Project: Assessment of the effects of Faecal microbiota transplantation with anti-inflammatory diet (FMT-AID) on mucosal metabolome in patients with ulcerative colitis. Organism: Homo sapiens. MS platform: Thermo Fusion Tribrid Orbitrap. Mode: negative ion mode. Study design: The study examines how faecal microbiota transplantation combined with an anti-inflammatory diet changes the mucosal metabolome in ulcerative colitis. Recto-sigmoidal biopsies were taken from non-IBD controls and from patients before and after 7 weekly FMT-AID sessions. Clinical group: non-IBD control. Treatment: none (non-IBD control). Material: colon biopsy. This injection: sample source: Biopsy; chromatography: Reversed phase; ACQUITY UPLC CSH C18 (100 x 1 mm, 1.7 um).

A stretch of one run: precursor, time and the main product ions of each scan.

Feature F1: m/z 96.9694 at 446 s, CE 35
mass <- c(76.1104, 78.9587, 79.9570)
y <- c(35, 891, 1000)

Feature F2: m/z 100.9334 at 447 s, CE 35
mass <- c(58.1040, 61.3297, 61.7992, 75.5752, 77.5552, 78.4075, 82.8227, 89.2136, 100.9334)
y <- c(333, 345, 375, 341, 374, 339, 349, 447, 1000)

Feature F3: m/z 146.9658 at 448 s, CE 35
mass <- c(61.9881, 79.0146, 100.9336, 102.9318, 110.1123, 123.0254, 134.8705)
y <- c(1000, 28, 28, 47, 31, 25, 30)

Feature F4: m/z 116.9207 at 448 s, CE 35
mass <- c(73.0292, 99.9255)
y <- c(54, 1000)

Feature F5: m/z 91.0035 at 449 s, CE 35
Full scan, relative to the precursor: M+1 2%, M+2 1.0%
mass <- c(50.9150, 59.3875, 82.3904, 88.3018, 88.4222)
y <- c(742, 980, 1000, 829, 865)

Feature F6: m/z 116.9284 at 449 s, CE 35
mass <- c(73.0292, 99.9255, 100.9258, 116.9282)
y <- c(61, 1000, 25, 829)

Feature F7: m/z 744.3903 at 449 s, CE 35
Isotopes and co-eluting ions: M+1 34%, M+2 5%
mass <- c(52.0043, 52.0604, 70.0519, 127.0509, 128.0347, 145.0615, 213.2171, 264.8167, 281.8855, 342.2144, 473.9706, 553.3273, 744.3885)
y <- c(341, 487, 356, 696, 526, 1000, 361, 392, 355, 889, 408, 457, 916)

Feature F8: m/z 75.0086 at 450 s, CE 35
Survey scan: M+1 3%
mass <- c(62.0962, 75.0085)
y <- c(114, 1000)

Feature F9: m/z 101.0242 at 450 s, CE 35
mass <- c(64.9582, 77.0573, 83.9306)
y <- c(561, 635, 1000)

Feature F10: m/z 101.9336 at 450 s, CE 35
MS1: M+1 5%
mass <- c(75.6679)
y <- c(1000)

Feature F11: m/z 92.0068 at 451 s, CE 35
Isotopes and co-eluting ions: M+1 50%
mass <- c(52.5805, 58.7210, 63.6182, 65.7913, 78.7088, 78.9309, 86.3824)
y <- c(954, 1000, 939, 790, 984, 806, 928)

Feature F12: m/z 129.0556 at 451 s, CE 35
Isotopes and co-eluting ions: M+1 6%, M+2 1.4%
mass <- c(78.5914, 82.7484, 85.0291, 97.9312, 98.9388)
y <- c(65, 66, 124, 94, 1000)

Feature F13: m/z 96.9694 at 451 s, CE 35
mass <- c(78.9587, 79.9570, 90.9788)
y <- c(1000, 886, 30)

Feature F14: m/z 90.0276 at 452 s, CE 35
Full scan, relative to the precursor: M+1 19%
mass <- c(61.4095, 67.8988, 72.3705, 72.6675, 86.1602, 90.0275)
y <- c(289, 252, 249, 240, 247, 1000)

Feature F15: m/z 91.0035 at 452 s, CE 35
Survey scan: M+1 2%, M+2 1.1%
mass <- c(61.4983, 68.9188, 82.2174, 89.3020)
y <- c(750, 762, 926, 1000)

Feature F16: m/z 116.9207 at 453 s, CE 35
mass <- c(73.0292, 99.9255, 100.9256)
y <- c(58, 1000, 22)

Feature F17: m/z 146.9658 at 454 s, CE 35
mass <- c(61.9881, 68.9533, 78.9113, 102.9318, 110.0124)
y <- c(1000, 29, 27, 45, 31)

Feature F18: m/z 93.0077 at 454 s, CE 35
mass <- c(50.9646, 56.4342, 65.2501, 65.4111, 83.9617)
y <- c(989, 911, 1000, 987, 907)

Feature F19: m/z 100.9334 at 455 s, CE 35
mass <- c(52.9274, 67.0744, 83.9306, 89.0982, 100.9332)
y <- c(425, 370, 485, 386, 1000)

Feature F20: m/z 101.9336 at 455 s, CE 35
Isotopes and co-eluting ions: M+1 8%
mass <- c(54.0437, 55.7760, 57.3586, 74.5579, 93.6001, 93.6661)
y <- c(661, 706, 828, 1000, 897, 794)

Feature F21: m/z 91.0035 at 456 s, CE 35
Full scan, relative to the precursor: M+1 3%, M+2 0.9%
mass <- c(51.3254, 56.4358, 64.5340, 65.5106, 78.1661, 79.7713, 80.3491, 86.5184, 89.4567)
y <- c(935, 842, 946, 1000, 996, 860, 924, 958, 915)

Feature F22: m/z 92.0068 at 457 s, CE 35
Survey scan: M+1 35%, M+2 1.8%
mass <- c(54.7680, 62.1402, 62.9661, 66.3285)
y <- c(1000, 886, 945, 854)

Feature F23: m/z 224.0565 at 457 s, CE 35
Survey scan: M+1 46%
mass <- c(59.0135, 92.8641, 108.0451, 108.0819, 108.8499, 111.0456, 118.0659, 136.0764, 152.0713, 180.0663, 200.1300)
y <- c(377, 198, 305, 231, 208, 185, 403, 586, 382, 1000, 195)

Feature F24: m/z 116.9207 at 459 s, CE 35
mass <- c(73.0292, 99.9255, 100.9256)
y <- c(52, 1000, 22)

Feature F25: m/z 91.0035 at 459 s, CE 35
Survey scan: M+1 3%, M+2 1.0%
mass <- c(61.5116, 71.6037)
y <- c(1000, 989)

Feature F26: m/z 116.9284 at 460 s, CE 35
mass <- c(73.0293, 99.9255, 100.9255, 116.9282)
y <- c(48, 1000, 27, 788)

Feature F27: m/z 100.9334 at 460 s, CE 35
mass <- c(82.9629, 91.1085, 92.0753, 100.9334)
y <- c(333, 327, 323, 1000)

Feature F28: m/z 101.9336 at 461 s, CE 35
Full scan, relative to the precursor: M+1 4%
mass <- c(64.9556, 85.6424, 91.1126, 95.7421)
y <- c(954, 1000, 941, 959)

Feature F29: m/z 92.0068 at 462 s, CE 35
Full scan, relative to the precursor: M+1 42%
mass <- c(52.0180, 54.7465, 66.5774, 69.2177)
y <- c(958, 942, 962, 1000)

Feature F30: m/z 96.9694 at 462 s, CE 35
mass <- c(52.4510, 57.4259, 61.2128, 66.6637, 78.9587, 79.5309, 79.9571, 83.6751, 84.7150, 91.1773)
y <- c(43, 37, 36, 32, 971, 35, 1000, 34, 34, 35)

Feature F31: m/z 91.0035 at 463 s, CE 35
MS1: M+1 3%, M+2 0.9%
mass <- c(55.9695, 56.8668, 58.9718, 59.7447, 67.2287, 73.6857, 86.7925)
y <- c(823, 805, 768, 797, 923, 834, 1000)

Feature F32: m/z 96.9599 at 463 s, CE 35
mass <- c(74.8638, 78.9587, 79.9571, 81.1388, 96.9598)
y <- c(21, 487, 486, 19, 1000)

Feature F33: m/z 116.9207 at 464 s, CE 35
mass <- c(73.0291, 99.9255)
y <- c(65, 1000)

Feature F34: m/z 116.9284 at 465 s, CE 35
mass <- c(73.0292, 99.9255, 100.9256, 116.9282)
y <- c(49, 1000, 27, 782)

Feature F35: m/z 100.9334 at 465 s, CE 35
mass <- c(54.8674, 57.0343, 65.2188, 77.5787, 83.9307, 100.9334)
y <- c(453, 466, 363, 376, 821, 1000)

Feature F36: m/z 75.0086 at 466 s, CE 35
mass <- c(56.9748, 61.4504, 64.8114, 71.2801, 72.8990, 75.0084)
y <- c(94, 96, 94, 113, 115, 1000)

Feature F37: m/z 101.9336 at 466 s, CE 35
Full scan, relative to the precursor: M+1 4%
mass <- c(58.9814, 66.8016, 72.7261, 78.1880, 81.8981, 100.1578)
y <- c(911, 760, 1000, 816, 784, 785)

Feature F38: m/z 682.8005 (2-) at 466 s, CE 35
mass <- c(54.6543, 63.3690, 73.0403, 95.1269, 99.1927, 102.5509, 113.0355, 130.0621, 170.1776, 173.5330, 173.5421, 186.0966, 235.0343, 273.1209, 317.9885, 382.2633, 426.3708, 439.4993, 543.8967, 723.6450, 879.9042, 1197.4624)
y <- c(123, 130, 151, 123, 142, 126, 224, 259, 118, 316, 1000, 133, 127, 130, 124, 127, 134, 152, 135, 119, 154, 129)

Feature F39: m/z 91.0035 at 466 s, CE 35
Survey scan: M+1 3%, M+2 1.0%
mass <- c(51.0692, 53.8990, 53.9430, 54.9938, 59.0309, 59.9144, 61.9797, 62.9009, 62.9757, 63.0201, 64.9225, 68.0612, 76.0500, 77.0685, 77.9903, 79.0617, 80.0085, 80.9421)
y <- c(742, 924, 781, 896, 726, 786, 907, 798, 942, 822, 859, 858, 847, 1000, 845, 787, 760, 928)

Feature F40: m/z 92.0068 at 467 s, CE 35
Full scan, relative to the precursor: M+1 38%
mass <- c(51.0314, 51.1486)
y <- c(892, 1000)

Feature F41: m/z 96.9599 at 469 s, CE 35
mass <- c(73.0942, 78.9587, 79.9570, 96.9598)
y <- c(19, 460, 516, 1000)

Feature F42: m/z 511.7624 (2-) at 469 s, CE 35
mass <- c(72.4580, 93.2088, 96.0087, 127.0510, 128.0351, 145.0616, 152.0628, 165.1031, 165.2197, 166.0874, 173.5392, 199.7683, 206.3419, 208.1088, 226.1198, 278.9882, 288.2103, 295.7583, 313.9179, 456.1491, 456.2798, 626.1711)
y <- c(67, 70, 85, 184, 189, 262, 71, 131, 67, 79, 1000, 67, 75, 296, 216, 78, 67, 68, 75, 72, 112, 69)

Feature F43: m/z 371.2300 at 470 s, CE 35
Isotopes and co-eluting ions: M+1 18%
mass <- c(70.0869, 87.0559, 101.9407, 130.0871, 143.1185, 145.9305, 159.1895, 186.9689, 301.7491, 331.0729, 371.2283)
y <- c(346, 719, 517, 1000, 732, 562, 341, 386, 455, 356, 830)

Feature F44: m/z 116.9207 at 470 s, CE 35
mass <- c(73.0292, 99.9255, 100.9256)
y <- c(67, 1000, 30)

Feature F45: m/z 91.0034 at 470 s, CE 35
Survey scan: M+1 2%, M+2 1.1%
mass <- c(50.0234, 51.7278, 58.7690, 59.2735, 67.2602, 70.0405, 70.4061)
y <- c(1000, 883, 967, 945, 993, 960, 955)

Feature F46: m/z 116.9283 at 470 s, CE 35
mass <- c(73.0292, 99.9255, 100.9256, 116.9282)
y <- c(44, 1000, 26, 736)

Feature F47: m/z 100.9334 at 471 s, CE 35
mass <- c(54.4348, 56.5367, 56.8503, 68.5086, 70.2553, 93.7911, 100.9334)
y <- c(303, 299, 304, 270, 285, 300, 1000)

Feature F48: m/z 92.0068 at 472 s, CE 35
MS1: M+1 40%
mass <- c(55.8539, 56.5932, 57.4035, 57.5737, 62.4006, 86.1727, 87.5751)
y <- c(976, 1000, 784, 938, 818, 880, 909)

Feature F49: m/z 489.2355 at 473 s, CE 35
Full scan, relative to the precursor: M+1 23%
mass <- c(114.0557, 118.0585, 227.8307, 233.0492, 244.0976, 248.7476, 345.9192, 489.2352)
y <- c(1000, 436, 384, 333, 799, 378, 392, 870)

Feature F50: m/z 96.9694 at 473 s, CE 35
mass <- c(67.9289, 78.9587, 79.9571)
y <- c(43, 1000, 914)

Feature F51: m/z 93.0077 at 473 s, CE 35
mass <- c(54.5718, 56.5343, 78.1606)
y <- c(1000, 881, 1000)

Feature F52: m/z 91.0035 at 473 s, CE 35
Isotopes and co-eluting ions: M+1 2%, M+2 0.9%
mass <- c(61.4536, 71.5959, 73.9735, 79.4308, 87.8090)
y <- c(955, 1000, 938, 961, 977)

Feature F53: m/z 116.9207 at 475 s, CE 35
mass <- c(73.0291, 99.9255, 100.9257)
y <- c(49, 1000, 22)

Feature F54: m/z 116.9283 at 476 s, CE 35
mass <- c(73.0292, 99.9255, 100.9257, 116.9282)
y <- c(57, 1000, 31, 840)

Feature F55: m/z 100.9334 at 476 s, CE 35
mass <- c(51.0562, 56.9880, 83.9306, 100.9332)
y <- c(228, 181, 390, 1000)

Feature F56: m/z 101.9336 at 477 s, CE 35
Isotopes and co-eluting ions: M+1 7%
mass <- c(50.2936, 61.2240, 72.4536, 77.9656, 82.1449, 83.9421)
y <- c(829, 938, 863, 986, 1000, 953)

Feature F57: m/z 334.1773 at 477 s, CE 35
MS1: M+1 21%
mass <- c(100.9336, 104.0824, 149.9823, 164.0711, 186.1239)
y <- c(643, 440, 1000, 481, 534)

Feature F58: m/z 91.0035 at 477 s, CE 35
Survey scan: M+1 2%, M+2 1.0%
mass <- c(52.2974, 53.6991, 57.7497, 59.5140, 60.0383, 60.3315, 76.4957)
y <- c(1000, 894, 728, 921, 765, 724, 797)

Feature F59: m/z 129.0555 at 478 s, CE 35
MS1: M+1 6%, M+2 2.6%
mass <- c(82.0965, 97.0089, 97.9311, 98.9388)
y <- c(56, 54, 67, 1000)

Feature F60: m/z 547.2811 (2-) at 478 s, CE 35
mass <- c(82.8781, 88.0401, 111.8071, 113.0355, 119.4779, 127.0510, 156.1430, 165.1034, 166.0871, 166.9943, 173.5363, 186.0042, 208.1086, 209.0939, 226.1196, 312.7196, 409.1718, 426.1995, 456.2827, 617.1959, 919.4031, 1061.6278)
y <- c(93, 1000, 104, 192, 105, 164, 108, 167, 134, 100, 352, 93, 498, 145, 581, 98, 100, 161, 235, 117, 106, 98)
